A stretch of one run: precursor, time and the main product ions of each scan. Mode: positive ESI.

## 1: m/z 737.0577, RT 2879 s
74.0520|186 88.1010|200 102.1260|1000 103.1361|150 384.9810|93 399.7530|147 426.8760|319 427.7740|92 441.8030|91 457.2271|90
468.8590|381 483.8920|301 510.8430|343 511.1790|143 525.7470|160 526.1310|156 527.8460|90 545.1641|81 553.0071|807 553.9820|141
584.8710|124 619.6171|136 620.1400|191 621.7960|130 658.8311|315 659.2690|219 695.0040|129 718.7300|111

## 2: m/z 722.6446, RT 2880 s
74.0630|1000 81.0760|89 88.1021|879 102.1151|279 110.8740|60 146.9190|240 184.0600|253 240.9290|73 255.2770|110 262.7740|68
287.2201|66 347.0710|146 350.3910|99 358.9430|75 457.2861|91 475.0100|70 500.7010|103 523.6770|123 547.6351|81 551.7131|113
557.7670|61 576.4781|310 598.4630|525 621.8800|101 653.0700|69 658.3470|66 662.9500|64 704.6690|78

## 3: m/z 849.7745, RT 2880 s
81.0910|227 94.9850|81 107.0290|121 121.0560|103 136.8780|132 149.1191|83 152.1580|70 177.1930|76 183.9910|242 185.1410|143
265.2710|125 311.3250|110 400.7031|75 463.3040|87 549.7370|613 550.5480|900 551.4400|99 552.3760|293 552.8170|143 575.4620|1000
576.4530|954 577.0400|81 577.5751|604 578.2261|167 578.5740|491 583.7000|77 604.4410|199 666.7350|108

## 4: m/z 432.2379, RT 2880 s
68.9900|30 70.9961|37 74.0040|57 75.0121|28 91.1240|42 99.0421|100 111.0970|31 119.1321|1000 133.0070|96 135.1040|319
147.0550|76 149.9040|30 151.9670|35 158.8740|52 163.1521|28 164.9840|37 166.8640|32 201.8920|49 224.2650|28 233.2120|29
248.0131|34 284.6860|33 344.1750|27 346.1801|33 359.9431|27 361.8700|190 414.2070|50 415.1200|46

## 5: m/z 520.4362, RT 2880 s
71.0031|32 74.0300|54 88.0850|167 88.9821|29 102.1031|1000 104.0860|240 159.0450|24 166.8730|26 184.0460|401 228.8971|30
254.2801|24 258.0921|31 264.2760|49 268.2421|21 299.0590|28 299.9221|75 314.9001|23 337.2050|27 360.2891|20 383.2151|32
502.4931|103 502.9951|43

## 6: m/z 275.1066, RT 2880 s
56.9370|166 81.0761|81 83.0100|86 88.9830|101 95.0780|169 105.0520|1000 109.0110|135 111.1150|136 123.0990|149 130.0811|101
135.1151|180 137.1771|75 147.0930|94 148.8960|117 155.1080|77 159.1731|114 163.0951|90 169.0660|114 173.1990|73 175.1670|90
185.1091|86 187.2010|114 188.9340|80 191.1411|105 196.9890|697 215.1301|184 232.9600|90 257.0981|466

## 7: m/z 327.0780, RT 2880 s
56.9940|58 68.9560|20 70.9710|22 72.9891|54 75.0150|32 85.0341|28 88.1010|27 91.0870|62 98.9470|129 102.0370|34
148.9041|29 181.1541|30 221.0430|808 225.0650|406 227.0120|42 229.0651|30 230.0581|20 233.8490|32 238.2890|110 239.0311|1000
250.8780|23 251.9250|25 309.9980|38 313.1870|21

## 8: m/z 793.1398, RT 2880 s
95.0120|391 184.0320|1000 298.9270|433 314.2570|514 316.1890|908 382.4520|596 385.2050|589 414.3250|564 424.4990|488 427.3760|423
519.4530|485 523.0801|687 549.8260|866 551.8370|466 555.0010|785 559.2000|498 567.6450|412 569.9970|451 585.9050|984 625.7430|418
650.4640|442 652.4171|740 654.6960|566 657.8590|839 696.6570|595 722.0851|523 734.4860|454 776.2630|676

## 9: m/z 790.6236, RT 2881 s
71.0100|20 102.0521|27 124.9870|22 141.9201|38 184.0440|1000 185.0501|189 186.1151|103 356.9151|25 396.7390|29 485.5430|22
585.5760|29 731.3990|83

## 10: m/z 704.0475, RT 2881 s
109.0951|122 184.0680|1000 274.7310|116 297.1430|216 299.1931|139 356.8750|114 372.8771|158 384.9240|237 411.9460|292 426.7721|644
437.8060|126 468.8040|331 495.9720|138 497.0461|119 510.8741|344 523.9080|232 524.5980|171 524.9050|181 525.6801|108 526.0170|122
537.8411|195 552.8831|282 553.3170|174 558.2191|131 584.8490|227 619.8791|118 620.8780|148 621.4470|120

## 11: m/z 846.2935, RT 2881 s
95.0670|247 149.0960|429 184.2091|334 198.1590|155 221.1200|683 224.9760|887 226.9441|463 239.1401|1000 286.1830|156 294.8061|305
295.2380|437 298.8450|230 299.2070|217 355.4190|117 357.3510|112 365.3000|145 395.0490|129 403.1370|133 441.4230|126 458.6861|97
468.8770|100 547.4180|262 575.4880|189 575.9950|125 626.0440|114 634.1310|206 670.8520|130 787.5870|133

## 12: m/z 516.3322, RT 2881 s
73.0270|117 88.0210|158 88.9341|52 102.1011|1000 103.1240|347 119.0831|72 120.0620|102 187.0670|41 191.0790|50 202.1420|43
203.1090|51 212.1900|68 220.9380|317 225.2470|159 228.0191|43 239.1321|480 255.1410|49 271.1620|87 281.1400|56 284.9980|170
285.3290|85 354.9650|68 384.8260|92 426.1090|40 428.9600|99 456.2771|42 476.4470|56 499.3690|110

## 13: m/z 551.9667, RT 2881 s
148.9790|65 166.9590|49 221.0480|218 222.0841|70 223.1130|144 225.0040|147 226.1640|42 227.0201|93 239.0950|318 240.0351|98
241.0320|202 295.1170|68 295.9370|39 297.0171|115 299.0311|83 301.1020|86 354.9380|102 355.8080|288 369.3051|42 370.1530|42
371.1960|154 382.9630|43 383.7500|1000 424.6760|108 425.7630|715 467.7330|289 468.1400|96 509.9010|203

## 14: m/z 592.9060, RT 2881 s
165.0831|109 344.9590|128 356.8910|234 359.6610|104 360.8690|197 384.3150|146 384.7521|623 385.1761|233 386.2430|190 398.7660|190
399.7470|190 402.4140|189 410.9690|127 417.7581|202 423.0421|144 426.7280|1000 431.0050|121 441.7361|407 444.8430|151 455.8220|109
456.2520|212 468.9731|679 483.7910|169 510.5990|157 511.0220|363 511.3270|190 514.7430|155 550.7801|283

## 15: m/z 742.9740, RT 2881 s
184.0460|124 356.0161|125 382.8181|57 399.9440|89 410.8270|83 411.8740|347 425.9690|88 427.2510|63 453.7491|313 467.7470|138
468.6901|187 469.0010|95 469.3150|111 482.7841|64 494.7770|122 495.8070|602 499.4361|63 509.5851|101 510.7711|440 511.1711|245
511.7230|73 524.8651|97 537.9350|1000 618.9910|101 619.8781|729 620.2130|117 700.9110|157 701.4000|84

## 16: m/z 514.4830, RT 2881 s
89.1200|1000 102.1250|95 120.9961|90 134.9100|44 183.8050|40 317.7890|36 356.9781|44 358.0020|40 372.0450|151 384.8180|71
399.6790|185 400.0400|82 403.3140|54 403.6950|41 404.2530|51 421.2251|50 427.6871|67 428.2280|45 431.8390|31 433.0851|37
441.8290|77 455.3210|48 455.6520|36 459.3021|55 461.2610|34 480.7300|60 485.4200|58 498.7631|49

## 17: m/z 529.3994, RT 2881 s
86.9941|21 102.0991|1000 104.0980|338 184.0370|591 511.4430|55 511.8331|24

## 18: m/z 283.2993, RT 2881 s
55.0091|108 88.1281|428 141.6971|58 142.0161|1000

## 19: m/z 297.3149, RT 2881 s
42.9451|43 54.9171|672 56.9281|305 69.0400|177 71.0530|177 73.1031|214 81.0510|410 83.0620|138 85.0921|85 91.0010|156
92.0540|61 93.0491|135 95.0530|79 97.1131|109 99.0240|77 109.0741|75 125.0340|51 133.0650|43 225.0470|439 225.9850|223
226.9780|1000 227.9690|59 228.9100|114 261.3220|45 267.0620|56 279.2950|52 281.0960|116 282.9560|186

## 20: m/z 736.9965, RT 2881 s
74.0910|680 88.0980|584 147.1651|220 371.0060|139 384.7390|476 399.8550|366 426.9800|739 450.2891|135 457.4620|151 468.7740|980
482.7631|260 483.8181|338 510.7661|573 524.7141|181 525.7700|520 526.5350|298 537.8360|237 552.6910|495 553.0460|817 558.0341|186
581.8110|136 584.9590|192 592.9550|193 600.4010|228 619.8780|336 648.2770|375 658.8491|1000 659.3280|204

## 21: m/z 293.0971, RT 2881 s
55.0010|42 56.9910|123 59.0100|196 69.0330|35 74.0310|32 81.0581|29 95.0690|75 101.0991|1000 107.1020|88 109.0341|94
123.0430|584 149.1010|150 150.9980|56 152.9300|56 160.9661|47 167.0950|32 181.1261|43 190.9921|49 195.0740|36 197.0381|108
209.1961|50 216.8121|34 233.1700|59 237.2021|64 251.2080|31 257.0891|74 265.1311|29 275.0820|36

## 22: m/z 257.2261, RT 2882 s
42.9421|222 54.9260|477 57.0221|1000 69.0360|708 70.9400|662 81.1170|567 83.0611|728 85.0161|292 95.0650|603 98.8591|206
107.9960|423 109.0020|449 111.1531|289 118.9391|347 121.1231|279 133.1181|318 141.1211|227 142.0500|593 144.9850|337 146.9900|587
159.0940|328 168.9890|196 175.0410|214 183.0970|604 197.0231|316 201.0640|376 211.0170|283 239.1681|359

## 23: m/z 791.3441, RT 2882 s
74.0101|60 102.0330|330 104.1430|54 143.1001|41 146.8671|47 160.0160|40 184.0270|1000 314.0200|77 314.3860|282 314.6930|58
315.3321|429 325.9590|43 341.1220|41 356.0191|43 409.1680|71 447.0630|53 521.5540|41 526.9060|66 548.7980|134 550.1350|47
587.5260|79 649.8810|121 651.4630|64 733.4120|60 750.2460|58 774.6560|82 775.4460|222 780.6481|56

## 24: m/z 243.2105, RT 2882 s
54.9351|1000 56.9971|571 66.9491|141 68.9740|170 71.0341|121 80.9970|267 85.0410|139 94.9890|254 99.0741|239 102.1290|284
105.0341|321 107.0221|170 113.0061|918 119.0260|109 120.9710|168 122.9491|270 133.1321|233 135.0900|110 145.1160|121 149.1121|141
159.1280|252 161.2051|181 183.0950|180 187.0331|241 197.1090|238 201.2340|232 215.1690|121 225.0161|257

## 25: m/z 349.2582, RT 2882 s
56.9190|294 59.0030|68 69.0490|47 79.0820|40 85.0100|60 88.0390|252 97.0980|50 99.0821|52 102.1121|1000 105.1031|52
108.8471|35 118.9600|30 123.1310|45 147.0420|838 149.0011|177 163.9150|78 202.0010|46 213.0581|31 228.9780|49 239.1530|32
261.1620|55 278.3381|31 289.0980|40 293.1840|30 307.2521|31 313.0060|30 327.0280|35 331.0991|58

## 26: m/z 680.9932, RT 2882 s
166.9740|131 225.0871|149 239.0161|375 299.1510|117 359.4250|138 361.0461|174 387.7910|333 389.0101|140 403.6730|247 404.0020|203
426.1470|139 429.8550|142 431.0760|263 445.4951|116 445.9490|186 471.9720|145 472.6870|554 473.0910|256 487.6860|129 489.2690|110
513.7870|135 514.6730|151 515.0190|224 529.9741|347 555.9330|212 556.9611|1000 645.3720|104 663.4620|174

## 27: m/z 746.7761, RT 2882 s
68.9610|32 71.0040|27 74.0940|83 82.9760|50 85.0790|31 86.0701|40 88.1000|85 95.0931|29 97.0560|76 184.0681|1000
185.0291|36 414.3481|33 453.7800|20 471.8860|43 487.0011|21 511.9861|23 528.8850|41 540.9880|49 541.8721|117 547.0931|23
601.2810|23 605.6121|61 622.4460|59 623.8560|46 632.9110|35

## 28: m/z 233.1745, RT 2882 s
54.9410|176 57.0200|1000 58.9910|365 79.1030|136 81.0250|299 93.0320|221 94.9860|404 97.0410|119 99.9160|123 104.9590|257
107.1210|272 109.1391|160 120.9720|215 122.9610|169 129.1701|148 130.9710|191 147.0160|167 149.1760|330 159.1581|457 163.0770|235
173.0140|314 177.1410|756 177.9091|184 186.9131|262 189.0521|186 190.8920|191 204.9810|286 215.1140|354

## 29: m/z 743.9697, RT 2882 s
355.0850|60 356.7990|78 384.7681|227 399.7440|118 400.8140|148 412.7940|513 426.9021|80 428.0800|101 428.7861|100 441.6951|173
454.8650|469 469.7541|226 470.7580|115 483.8410|106 496.8360|746 510.9300|132 511.8380|820 525.8130|161 537.8320|66 538.3391|79
538.9190|928 570.7751|67 578.1121|82 578.8381|250 620.8820|1000 660.2850|79 701.9310|78 743.9800|427

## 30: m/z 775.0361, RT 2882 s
102.1060|54 223.1121|48 225.1540|59 240.7961|51 297.0840|45 314.2970|513 315.3500|1000 355.7970|72 383.4650|180 383.8740|144
397.8090|77 425.6790|194 467.8510|286 471.9930|64 482.8480|150 508.8990|70 509.8840|406 513.6920|104 514.0220|83 541.8480|298
542.2740|101 551.8710|72 564.0071|83 577.8730|126 578.3130|51 590.9290|95 604.9171|181 714.9820|150

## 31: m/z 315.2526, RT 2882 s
54.9660|603 56.0050|120 56.9711|400 69.0220|132 71.0991|382 81.0780|455 82.0501|144 83.0720|139 91.0370|435 92.0800|342
93.0841|183 95.0230|106 97.0120|205 99.0800|93 110.9660|156 121.0871|689 133.0870|104 139.0700|1000 149.0510|614 150.0020|170
150.9410|169 159.0600|99 185.0650|315 187.0841|87 203.1610|964 224.9230|129 226.0740|733 227.1181|189

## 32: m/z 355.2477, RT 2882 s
56.9980|168 66.9721|63 71.0151|38 73.0261|686 83.1030|49 91.0360|664 95.0440|42 97.0640|47 98.9310|46 111.0870|46
121.0001|37 123.0021|30 132.9530|31 137.0350|39 147.0110|43 149.1340|65 151.1670|34 165.0751|64 179.0770|32 193.1541|40
221.0941|74 225.0901|44 231.2660|49 249.1500|176 267.2290|106 269.0070|155 277.1270|68 284.9680|1000

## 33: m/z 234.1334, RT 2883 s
42.9741|69 54.9220|141 56.9300|58 71.0020|73 82.9990|111 89.0300|101 90.9661|26 93.0141|26 99.0141|32 101.1400|155
111.0770|449 122.0261|60 127.1480|26 128.9620|69 146.1870|32 147.0470|60 148.1341|30 155.0300|703 160.0030|56 173.0350|1000
174.1061|52 177.9190|138 189.0781|38 192.1811|31 199.1171|86 204.1491|26 205.9521|91 217.0130|941

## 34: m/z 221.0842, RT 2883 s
54.9830|20 56.9530|50 58.9600|26 69.0140|45 73.0290|197 73.9921|27 75.0260|74 81.0581|21 90.9830|159 92.9150|84
95.0530|33 97.0720|20 98.9560|21 107.0390|40 109.1150|37 121.0480|64 135.0511|46 145.0840|22 148.9881|1000 161.1600|20
163.0481|27 166.9180|26 177.0730|56 205.0781|32 209.0520|94

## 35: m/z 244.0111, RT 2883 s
54.9660|887 68.9580|25 73.0100|243 83.0431|1000 112.9910|20 155.0480|27 157.9651|21 160.0680|27 170.1640|20 198.0611|26
215.8840|36 226.0740|38 227.0890|28

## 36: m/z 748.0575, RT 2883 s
69.0010|81 84.0680|91 86.1160|120 88.0380|1000 242.0720|45 385.2630|50 424.7830|63 429.9761|125 430.9451|78 440.7880|53
446.9621|56 457.7640|85 514.7150|54 515.6270|101 516.2651|48 517.1480|86 528.8110|53 538.3041|55 541.7120|84 542.6780|53
543.0491|50 606.0100|53 618.8420|90 624.6610|58 625.0740|60 683.7671|45 688.1770|47 703.9640|45

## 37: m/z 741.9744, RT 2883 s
102.0931|330 104.9830|144 112.1541|140 183.9931|878 185.9391|301 259.8511|194 299.1651|189 369.2610|431 381.8040|196 409.7291|465
415.0650|183 427.3290|140 435.9170|146 438.7670|143 439.1280|141 451.8190|379 493.8181|464 507.8151|151 508.7130|356 512.5730|140
523.3651|175 535.5601|188 535.9440|637 579.4191|139 617.9460|1000 640.8650|195 681.0750|172 695.1450|161

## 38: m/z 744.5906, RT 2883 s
124.9690|21 184.0360|1000 184.9500|57 271.0791|21 325.1501|21 327.0381|23 400.7240|25 413.6941|27 427.9320|26 428.4460|21
454.7840|36 455.7930|55 484.8230|21 496.8310|24 498.0840|36 511.7801|75 512.5490|51 512.8930|84 539.4800|25 539.9750|136
579.4650|30 579.9221|33 603.5340|278 605.4800|24 620.9300|31 621.7630|111 622.0720|58 726.8431|23

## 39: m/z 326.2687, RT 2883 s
56.9110|163 58.9340|522 62.0191|39 71.0030|122 86.0740|32 87.0870|36 88.0690|125 89.0070|56 95.0551|59 117.1400|73
121.0080|161 133.1611|29 165.0440|52 175.1970|63 179.0081|28 182.9870|97 207.0640|29 210.1440|40 219.8500|27 224.0640|51
228.0150|42 235.2590|34 242.0260|1000 252.9731|40 265.2110|29 283.9050|44 284.2060|60 308.0891|45

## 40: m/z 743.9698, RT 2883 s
184.0041|317 385.6530|133 400.7220|114 402.2581|86 412.7141|204 413.6711|234 429.0180|88 455.8620|263 468.9391|81 470.7981|211
483.8501|79 485.1940|96 497.0140|111 497.7860|421 498.2270|83 511.6831|251 512.1190|132 512.8890|501 513.3450|126 538.9980|133
539.9440|1000 579.6951|115 603.6310|89 620.7080|162 621.1351|137 621.8481|889 622.4260|140 703.0660|95

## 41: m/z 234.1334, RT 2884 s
56.9791|998 85.0550|24 93.0300|22 100.9660|39 104.9360|25 107.0301|34 109.0570|44 118.1580|37 120.9771|26 123.0400|81
133.1030|38 135.1260|33 147.1240|46 150.9391|29 159.0040|29 161.0520|40 175.0720|54 179.1391|1000 189.0631|24 207.0070|21
217.2621|80 218.1131|38 219.1911|24 219.9800|20

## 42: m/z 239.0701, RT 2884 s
55.0271|105 56.9710|380 58.8940|115 71.0640|140 72.9671|433 83.1040|69 89.0950|525 91.0270|762 95.0710|273 97.0420|155
102.1311|654 104.9300|429 109.0660|133 119.0070|92 121.1091|106 123.0441|202 127.1590|62 133.0900|124 137.1640|81 147.1360|75
148.8390|75 150.9980|109 162.9840|214 164.9771|73 175.0690|81 183.0931|159 193.0330|110 221.0231|1000

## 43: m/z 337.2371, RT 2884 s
56.9400|646 58.9090|325 81.0560|193 85.0171|232 86.9540|497 95.0790|261 105.0150|146 107.0791|134 109.1251|191 123.1001|284
137.0320|158 150.9621|137 158.9851|180 162.9921|155 173.1760|130 175.0171|238 182.9100|170 201.0480|151 203.1580|313 211.1551|185
216.9750|215 221.1111|817 239.1041|183 249.1950|1000 257.2500|148 261.0320|260 277.1480|818 319.3931|158

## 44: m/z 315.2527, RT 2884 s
56.9351|1000 70.9901|632 81.0060|323 83.0190|363 85.0430|325 88.0840|435 91.0770|548 92.0800|282 97.1340|312 99.0491|272
102.1060|964 139.9870|806 149.0251|490 150.1631|376 159.0631|295 172.1021|343 203.0161|385 204.1950|685 216.0940|827 226.7740|295
227.1420|298 228.0770|234 229.9910|244 244.0321|255 257.2790|261 260.0421|356 263.3121|261 298.8720|248

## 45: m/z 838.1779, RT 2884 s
86.0210|246 99.9541|112 102.0930|1000 103.0210|167 123.1170|141 184.0121|762 184.9740|383 354.8170|155 358.9880|130 360.9581|120
398.7020|269 425.1960|125 428.4700|112 483.7180|201 507.4831|113 510.9611|164 511.9990|186 526.1921|193 534.4941|116 548.2191|128
552.7310|222 553.0400|220 557.9481|156 584.7880|221 585.2090|215 640.2850|150 666.3550|113 734.2180|214

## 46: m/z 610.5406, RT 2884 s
72.9900|154 102.0721|34 122.9820|32 148.9540|79 166.9200|30 221.0830|88 238.9510|143 257.1010|30 285.0440|121 299.0410|268
311.2470|72 337.2591|133 339.1671|36 344.9800|49 354.7010|70 355.1220|1000 357.7461|33 400.7461|77 414.8010|30 415.1510|39
426.3640|27 431.1891|32 436.0280|30 468.2760|32 502.1071|49 507.8670|33 575.6310|171 592.7631|27

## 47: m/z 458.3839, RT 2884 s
57.0071|117 74.0071|304 102.0970|299 104.0951|92 109.1221|231 114.9770|133 127.0890|1000 133.1520|236 142.1160|89 151.0490|89
176.9460|161 199.0190|224 202.2211|115 203.0890|794 299.9040|90 307.9790|249 308.3441|387 308.7330|138 355.3900|86 356.7870|120
359.1731|228 369.1880|91 372.9561|113 398.4720|105 412.4390|108 423.2560|92 426.0140|97 441.1431|116

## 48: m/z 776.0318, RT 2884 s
315.3351|93 316.3581|105 356.6660|246 384.4600|156 384.8370|259 399.8890|149 400.7831|137 426.7890|720 441.8060|289 442.7331|137
468.8340|826 483.6620|193 483.9830|166 484.8101|105 510.9760|1000 514.5180|125 514.8750|411 515.8260|149 526.9900|215 542.7630|480
543.0911|271 552.9000|102 564.8720|246 578.9200|512 591.9540|255 605.9830|521 715.7111|157 716.0580|515

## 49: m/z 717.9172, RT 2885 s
184.0830|488 356.7270|309 358.9240|291 384.6620|400 385.7541|261 386.7810|878 400.8370|705 427.8491|333 428.8340|881 442.7891|354
443.7881|349 470.8741|885 484.9450|307 485.6770|243 495.7200|657 498.7260|302 499.7540|242 511.8600|303 512.8181|1000 516.5740|279
521.7400|334 523.7241|524 524.0300|422 538.9440|309 552.8940|293 566.0291|547 580.9960|729 608.0840|917

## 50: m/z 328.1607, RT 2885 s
57.0241|129 68.9461|20 73.0430|94 82.9970|35 85.1010|24 88.0160|42 90.0071|31 90.9710|44 98.9830|114 139.0040|20
149.1500|34 175.9200|24 200.9671|20 221.0710|760 224.9780|356 226.9830|35 229.2080|25 233.0831|20 233.7840|40 238.1971|55
239.1150|1000 242.1620|20 310.1481|49

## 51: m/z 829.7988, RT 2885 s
82.9910|47 95.0170|28 97.0360|25 109.0720|23 135.1361|24 184.1071|168 225.1210|43 434.8640|25 523.2130|23 523.5811|193
523.9310|41 570.5330|1000 646.5441|67 705.9510|25 770.5311|30

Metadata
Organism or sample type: Homo sapiens
Acquired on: Orbitrap Eclipse
Method: MS/MS in quadrupole linear ion trap
Material: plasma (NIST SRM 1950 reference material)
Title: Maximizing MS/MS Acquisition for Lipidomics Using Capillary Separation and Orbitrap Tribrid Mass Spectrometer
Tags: lipidomics, nanoLC, tribrid instrument
